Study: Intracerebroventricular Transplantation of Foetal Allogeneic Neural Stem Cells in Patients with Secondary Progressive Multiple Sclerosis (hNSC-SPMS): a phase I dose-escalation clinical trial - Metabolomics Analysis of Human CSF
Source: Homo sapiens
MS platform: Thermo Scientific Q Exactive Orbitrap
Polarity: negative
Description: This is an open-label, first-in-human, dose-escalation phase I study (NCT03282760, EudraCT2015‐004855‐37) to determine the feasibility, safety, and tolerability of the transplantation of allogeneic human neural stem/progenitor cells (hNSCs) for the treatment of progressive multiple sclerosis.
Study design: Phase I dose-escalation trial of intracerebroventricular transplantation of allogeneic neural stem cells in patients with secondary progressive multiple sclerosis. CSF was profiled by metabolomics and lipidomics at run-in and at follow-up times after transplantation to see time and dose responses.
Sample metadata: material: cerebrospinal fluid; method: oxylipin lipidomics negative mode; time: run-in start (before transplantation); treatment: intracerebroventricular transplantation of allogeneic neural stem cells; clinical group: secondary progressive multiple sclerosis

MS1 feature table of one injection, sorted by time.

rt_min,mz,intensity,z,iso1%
1.72,156.0770,2.2e4,-,-
1.72,262.1312,2.0e4,-,-
1.73,206.0932,9.7e4,-,-
1.73,135.0554,9.5e4,-,-
1.73,197.0928,6.0e4,-,-
1.73,219.0885,4.6e4,-,-
1.73,181.8969,3.9e4,-,-
1.73,150.0300,3.4e4,-,-
1.73,223.1087,2.7e4,-,-
1.73,186.0668,2.3e4,-,-
1.73,169.0975,7.5e4,-,-
1.73,245.9833,3.0e4,-,-
1.73,136.8929,2.8e4,-,-
1.74,168.1135,5.5e4,-,-
1.74,247.1202,5.1e4,-,-
1.74,129.0659,4.2e4,-,-
1.74,204.0776,3.5e4,-,-
1.74,176.0459,3.0e4,-,-
1.74,190.9493,2.0e4,-,-
1.75,180.0773,7.4e4,-,-
1.75,131.0605,4.7e4,-,-
1.75,222.0884,4.2e4,-,-
1.75,241.8922,2.7e4,-,-
1.75,229.0686,2.3e4,-,-
1.75,239.9031,6.5e4,-,-
1.75,310.8546,3.3e4,-,-
1.75,115.0290,2.3e4,-,-
1.76,235.9261,1.5e5,-,-
1.76,183.0769,7.3e4,-,-
1.76,185.0926,3.3e4,-,-
1.76,110.0429,3.3e4,-,-
1.76,596.0107,2.4e4,-,-
1.77,220.1090,6.7e4,-,-
1.77,233.1044,5.6e4,-,-
1.77,126.0298,4.8e4,-,-
1.77,136.8912,3.4e4,-,-
1.77,165.0661,9.6e4,-,-
1.77,196.1087,6.7e4,-,-
1.77,237.0993,2.8e4,-,-
1.78,259.1201,3.7e4,-,-
1.78,212.1039,3.1e4,-,-
1.78,174.0773,2.8e4,-,-
1.78,263.1153,2.3e4,-,-
1.79,253.9552,6.7e4,-,-
1.79,228.0890,3.2e4,-,-
1.79,281.9503,3.0e4,-,-
1.79,129.0448,2.8e4,-,-
1.79,154.9274,2.5e4,-,-
1.79,235.9445,1.3e5,-,-
1.79,174.0666,8.2e4,-,-
1.79,217.0727,2.5e4,-,-
1.79,145.0762,2.0e4,-,-
1.80,108.0191,7.2e4,-,-
1.81,199.0620,2.8e4,-,-
1.81,251.1152,2.8e4,-,-
1.81,327.9743,2.7e4,-,-
1.81,230.1046,4.3e4,-,-
1.81,164.9304,4.1e4,-,-
1.81,205.0727,3.7e4,-,-
1.81,260.1156,2.6e4,-,-
1.81,246.0999,2.2e4,-,-
1.81,149.0540,2.1e4,-,-
1.82,112.0504,3.5e4,-,-
1.82,281.9685,2.3e4,-,-
1.82,213.0886,2.2e4,-,-
1.82,103.0136,2.0e4,-,-
1.82,181.0723,2.0e4,-,-
1.82,149.9360,1.0e5,-,-
1.82,190.0617,3.3e4,-,-
1.83,176.0823,1.2e5,-,-
1.83,224.0314,7.0e4,-,-
1.83,202.0730,4.4e4,-,-
1.83,136.8935,3.7e4,-,-
1.83,204.0887,3.2e4,-,-
1.83,256.1206,3.2e4,-,-
1.83,200.0935,3.1e4,-,-
1.83,175.0870,2.4e4,-,-
1.83,250.1199,2.2e4,-,-
1.84,231.0884,3.1e4,-,-
1.84,212.0937,2.6e4,-,-
1.84,210.0782,2.4e4,-,-
1.84,132.0557,2.4e5,-,-
1.84,124.0505,1.9e5,-,-
1.84,140.0581,3.6e4,-,-
1.84,316.0751,2.9e4,-,-
1.84,184.0622,2.4e4,-,-
1.84,196.0622,2.2e4,-,-
1.84,285.0657,2.0e4,-,-
1.85,161.0825,4.6e4,-,-
1.85,214.0733,2.8e4,-,-
1.85,174.8632,2.1e4,-,-
1.86,123.0553,2.2e5,-,-
1.86,171.0669,1.3e5,-,-
1.86,146.0715,9.1e4,-,-
1.86,193.9262,8.9e4,-,-
1.86,138.0663,8.9e4,-,-
1.86,116.0243,6.9e4,-,-
1.86,147.9203,6.8e4,-,-
1.86,186.0780,6.5e4,-,-
1.86,245.1042,4.5e4,-,-
1.86,135.0666,3.6e4,-,-
1.86,169.0503,2.7e4,-,-
1.86,200.0825,2.2e4,-,-
1.86,214.0983,2.1e4,-,-
1.86,159.0668,1.4e5,-,-
1.86,172.0622,5.0e4,-,-
1.86,198.0781,3.7e4,-,-
1.86,165.0548,3.2e4,-,-
1.86,108.0555,2.9e4,-,-
1.86,196.9715,2.5e4,-,-
1.86,160.0872,2.5e4,-,-
1.86,226.0068,2.4e4,-,-
1.87,225.0074,1.7e5,-,-
1.87,145.0512,1.5e5,-,-
1.87,149.0711,1.5e5,-,-
1.87,107.0351,1.3e5,-,-
1.87,147.0667,1.3e5,-,-
1.87,157.0512,1.2e5,-,-
1.87,205.1091,1.1e5,-,-
1.87,190.0981,9.8e4,-,-
1.87,185.0817,6.0e4,-,-
1.87,202.0982,5.8e4,-,-
1.87,134.0713,4.8e4,-,-
1.87,165.0774,4.7e4,-,-
1.87,190.0729,3.7e4,-,-
1.87,218.1045,3.2e4,-,-
1.87,137.0458,2.7e4,-,-
1.87,183.8973,2.4e4,-,-
1.87,162.0777,2.4e4,-,-
1.87,197.1179,2.3e4,-,-
1.87,170.0717,2.3e4,-,-
1.87,175.8610,2.1e4,-,-
1.88,162.0665,1.3e5,-,-
1.88,217.1092,1.2e5,-,-
1.88,133.0510,1.2e5,-,-
1.88,118.0399,1.0e5,-,-
1.88,105.0446,7.7e4,-,-
1.88,215.0930,7.3e4,-,-
1.88,235.1201,5.6e4,-,-
1.88,156.0559,5.0e4,-,-
1.88,234.1248,4.0e4,-,-
1.88,244.1205,3.9e4,-,-
1.88,232.1203,3.5e4,-,-
1.88,213.0773,3.4e4,-,-
1.88,242.1047,3.1e4,-,-
1.88,131.0432,2.8e4,-,-
1.88,117.0447,2.7e4,-,-
1.88,158.0352,2.6e4,-,-
1.88,227.1042,2.0e4,-,-
1.88,125.0709,2.0e5,-,-
1.88,121.0508,1.5e5,-,-
1.88,203.0934,1.2e5,-,-
1.88,166.0978,1.0e5,-,-
1.88,188.0824,7.9e4,-,-
1.88,204.1139,5.6e4,-,-
1.88,119.0604,5.4e4,-,-
1.88,192.1138,4.7e4,-,-
1.88,152.0820,4.5e4,-,-
1.88,193.1090,4.2e4,-,-
1.88,161.0712,3.8e4,-,-
1.88,122.0712,3.0e4,-,-
1.88,262.1312,2.0e4,-,-
1.89,164.0822,2.0e5,-,-
1.89,131.0354,1.7e5,-,-
1.89,146.9603,1.6e5,-,-
1.89,191.0933,1.3e5,-,-
1.89,144.0558,9.0e4,-,-
1.89,221.1043,6.4e4,-,-
1.89,219.1249,4.3e4,-,-
1.89,274.1315,3.2e4,-,-
1.89,275.1517,3.0e4,-,-
1.89,270.1363,2.5e4,-,-
1.89,118.9651,2.4e4,-,-
1.89,246.1250,2.1e4,-,-
1.89,122.0237,2.0e4,-,-
1.90,117.9275,3.0e5,-,-
1.90,229.1092,8.8e4,-,-
1.90,194.9733,4.9e4,-,-
1.90,165.0186,4.7e4,-,-
1.90,261.9144,3.5e4,-,-
1.90,183.0667,3.5e4,-,-
1.90,209.0789,3.1e4,-,-
1.90,258.1361,2.9e4,-,-
1.90,236.1405,4.7e4,-,-
1.90,147.9567,4.2e4,-,-
1.91,127.0866,2.1e5,-,-
1.91,231.1249,4.5e4,-,-
1.91,180.1136,2.6e4,-,-
1.92,118.9257,8.3e4,-,-
1.92,176.0922,5.3e4,-,-
1.92,144.9225,4.8e4,-,-
1.92,194.9238,2.8e4,-,-
1.92,263.1517,2.6e4,-,-
1.92,216.9666,2.0e4,-,-
1.92,153.1025,7.4e4,-,-
1.92,216.8535,4.0e4,-,-
1.92,596.0107,2.1e4,-,-
1.94,132.9224,7.4e4,-,-
1.94,177.1026,2.2e4,-,-
1.94,254.9267,2.1e4,-,-
1.94,125.0596,2.0e4,-,-
1.94,157.0862,2.1e5,1,9
1.94,243.0182,4.7e4,-,-
1.94,225.0740,3.9e4,-,-
1.94,287.1509,2.4e4,-,-
1.95,197.0817,3.0e4,-,-
1.95,200.1288,2.2e4,-,-
1.95,328.9041,2.4e4,-,-
1.95,228.9421,2.1e4,-,-
1.96,261.1355,4.2e4,-,-
1.97,114.0742,2.3e4,-,-
2.01,231.9315,3.2e4,-,-
2.01,273.0984,4.1e4,-,-
2.01,118.9315,2.5e4,-,-
2.04,660.0007,2.1e4,-,-
2.05,288.0895,2.1e4,-,-
2.07,327.9743,2.3e4,-,-
2.07,297.1344,3.4e4,-,-
2.07,343.1400,3.4e4,-,-
2.08,224.0928,3.1e4,-,-
2.09,172.1053,2.0e4,-,-
2.10,171.9461,2.3e4,-,-
2.11,118.9256,7.1e4,-,-
2.11,226.9972,3.6e4,-,-
2.11,127.0753,2.4e4,-,-
2.11,199.0219,2.3e4,-,-
2.11,335.9608,2.2e4,-,-
2.11,249.9782,1.3e5,-,-
2.11,173.0813,9.3e4,-,-
2.11,148.9792,3.6e4,-,-
2.11,543.2817,2.3e4,-,-
2.14,168.8355,2.3e4,-,-
2.15,299.9347,1.6e5,-,-
2.15,118.9257,7.0e4,-,-
2.15,315.1453,2.3e4,-,-
2.15,329.1611,2.2e4,-,-
2.15,309.9809,2.1e4,-,-
2.15,313.1295,2.0e4,-,-
2.15,146.9224,8.5e4,-,-
2.15,419.9775,7.5e4,1,27
2.15,310.9630,7.3e4,-,-
2.15,227.0155,6.4e4,-,-
2.15,278.9944,4.8e4,-,-
2.15,304.9327,3.5e4,-,-
2.15,381.0264,3.4e4,-,-
2.15,285.1347,3.3e4,-,-
2.15,335.8886,3.2e4,-,-
2.15,155.0705,2.8e4,-,-
2.15,496.0141,2.8e4,-,-
2.15,391.0733,2.8e4,-,-
2.15,315.9199,2.7e4,-,-
2.15,326.9256,2.2e4,-,-
2.16,264.9660,2.6e5,-,-
2.16,431.9615,1.9e5,1,19
2.16,211.0460,1.9e5,-,-
2.16,307.9843,1.5e5,-,-
2.16,382.0055,1.2e5,1,22
2.16,451.9883,1.1e5,1,29
2.16,220.9756,8.9e4,-,-
2.16,253.0150,7.5e4,-,-
2.16,407.9843,6.8e4,-,-
2.16,254.9368,6.5e4,-,-
2.16,301.9318,6.0e4,-,-
2.16,289.9061,5.7e4,-,-
2.16,355.0473,5.5e4,-,-
2.16,308.9306,5.4e4,-,-
2.16,499.9496,3.8e4,-,-
2.16,155.1069,3.2e4,-,-
2.16,306.9308,2.5e4,-,-
2.16,229.0114,2.5e4,-,-
2.16,315.9293,2.5e4,-,-
2.16,283.1189,2.1e4,-,-
2.16,300.9345,2.1e4,-,-
2.17,255.0108,2.2e5,-,-
2.17,281.0101,1.4e5,-,-
2.17,310.9314,8.0e4,-,-
2.17,243.1238,7.7e4,-,-
2.17,247.9632,7.3e4,-,-
2.17,227.0926,5.1e4,-,-
2.17,375.0534,5.0e4,-,-
2.17,223.9738,4.6e4,-,-
2.17,267.9641,4.4e4,-,-
2.17,307.9320,4.2e4,-,-
2.17,273.1352,3.0e4,-,-
2.17,265.9656,3.0e4,-,-
2.17,279.0309,2.9e4,-,-
2.17,151.0392,2.5e4,-,-
2.17,312.9345,2.3e4,-,-
2.17,142.9952,2.2e4,-,-
2.17,256.9335,2.0e4,-,-
2.17,307.9480,9.4e4,-,-
2.17,359.9461,6.4e4,-,-
2.17,215.0095,5.1e4,-,-
2.17,241.1084,4.3e4,-,-
2.17,311.9605,4.1e4,-,-
2.17,307.9686,3.9e4,-,-
2.17,349.9171,3.8e4,-,-
2.18,121.0284,1.3e5,-,-
2.18,355.9875,9.7e4,-,-
2.18,281.9686,7.0e4,-,-
2.18,291.9031,3.5e4,-,-
2.18,271.1191,3.3e4,-,-
2.18,225.1130,3.0e4,-,-
2.18,584.1388,2.8e4,-,-
2.18,293.9687,2.2e4,-,-
2.18,239.4454,2.1e4,-,-
2.18,541.2659,1.2e5,1,31
2.18,213.1130,4.7e4,-,-
2.18,211.0974,3.4e4,-,-
2.18,321.9999,3.1e4,-,-
2.18,345.9586,2.3e4,-,-
2.18,357.1558,2.1e4,-,-
2.19,168.9885,3.1e4,-,-
2.19,122.0347,2.2e4,-,-
2.20,407.2077,3.8e4,-,-
2.20,299.1502,3.1e4,-,-
2.20,255.1241,2.9e4,-,-
2.21,348.0338,3.6e4,-,-
2.21,422.0711,3.4e4,-,-
2.21,185.0997,2.5e4,-,-
2.22,409.2236,2.9e4,-,-
2.22,327.9750,2.5e4,-,-
2.22,275.1508,2.3e4,-,-
2.23,138.0186,1.3e5,-,-
2.24,214.1446,7.4e4,-,-
2.24,153.0058,2.4e4,-,-
2.25,539.2501,1.2e5,1,38
2.25,168.0294,4.9e4,-,-
2.25,330.9263,3.4e4,-,-
2.25,269.1510,2.5e4,-,-
2.25,174.8864,2.2e4,-,-
2.26,277.0158,2.4e5,-,-
2.26,329.9274,2.3e5,-,-
2.26,535.9970,2.1e5,1,43
2.26,242.0377,1.8e5,1,12
2.26,226.0065,1.6e5,-,-
2.26,287.0447,1.6e5,-,-
2.26,243.0357,1.5e5,-,-
2.26,227.0042,1.2e5,-,-
2.26,485.9778,1.1e5,1,29
2.26,279.0128,1.1e5,-,-
2.26,343.9620,8.8e4,-,-
2.26,311.0030,8.4e4,-,-
2.26,235.9444,8.3e4,-,-
2.26,365.9039,7.0e4,-,-
2.26,340.9650,6.7e4,-,-
2.26,495.2238,6.6e4,-,-
2.26,296.9588,5.8e4,-,-
2.26,459.9991,5.2e4,-,-
2.26,309.0141,5.1e4,-,-
2.26,257.1034,5.1e4,-,-
2.26,169.0862,4.3e4,-,-
2.26,285.0035,4.2e4,-,-
2.26,331.0090,4.1e4,-,-
2.26,367.9008,4.0e4,-,-
2.26,331.0711,3.7e4,-,-
2.26,166.9235,3.7e4,-,-
2.26,298.9542,3.6e4,-,-
2.26,507.9596,3.5e4,-,-
2.26,324.9917,3.4e4,-,-
2.26,383.9827,3.3e4,-,-
2.26,283.0865,3.1e4,-,-
2.26,239.0907,3.0e4,-,-
2.26,333.9336,3.0e4,-,-
2.26,335.9610,2.8e4,-,-
2.26,342.9642,2.7e4,-,-
2.26,263.0087,2.5e4,-,-
2.26,374.0452,2.4e4,-,-
2.26,187.0970,2.3e5,1,12
2.26,339.9560,1.9e5,1,15
2.26,223.3759,9.5e4,-,-
2.26,331.9243,8.6e4,-,-
2.26,291.0162,7.2e4,-,-
2.26,209.0789,5.1e4,-,-
2.26,145.9298,4.0e4,-,-
2.26,278.0147,3.6e4,-,-
2.26,387.0976,3.5e4,-,-
2.26,297.9565,3.5e4,-,-
2.26,552.1490,2.7e4,-,-
2.26,344.9604,2.5e4,-,-
2.26,149.0598,2.2e4,-,-
2.26,501.0872,2.1e4,-,-
2.27,222.6838,4.7e4,-,-
2.27,125.0960,3.0e4,-,-
2.27,572.1125,2.8e4,-,-
2.27,315.0586,2.4e4,-,-
2.27,187.9412,2.4e4,-,-
2.28,222.6788,5.4e4,-,-
2.28,290.9406,2.2e4,-,-
2.29,409.2235,5.5e4,-,-
2.29,154.9953,2.4e4,-,-
2.29,269.1398,2.3e4,-,-
2.29,190.9493,2.0e4,-,-
2.29,171.1019,2.3e5,-,-
2.29,245.1396,3.9e4,-,-
2.29,153.0912,3.8e4,-,-
2.29,166.0865,3.7e4,-,-
2.29,335.9167,2.5e4,-,-
2.29,233.9466,2.4e4,-,-
2.29,216.9663,2.4e4,-,-
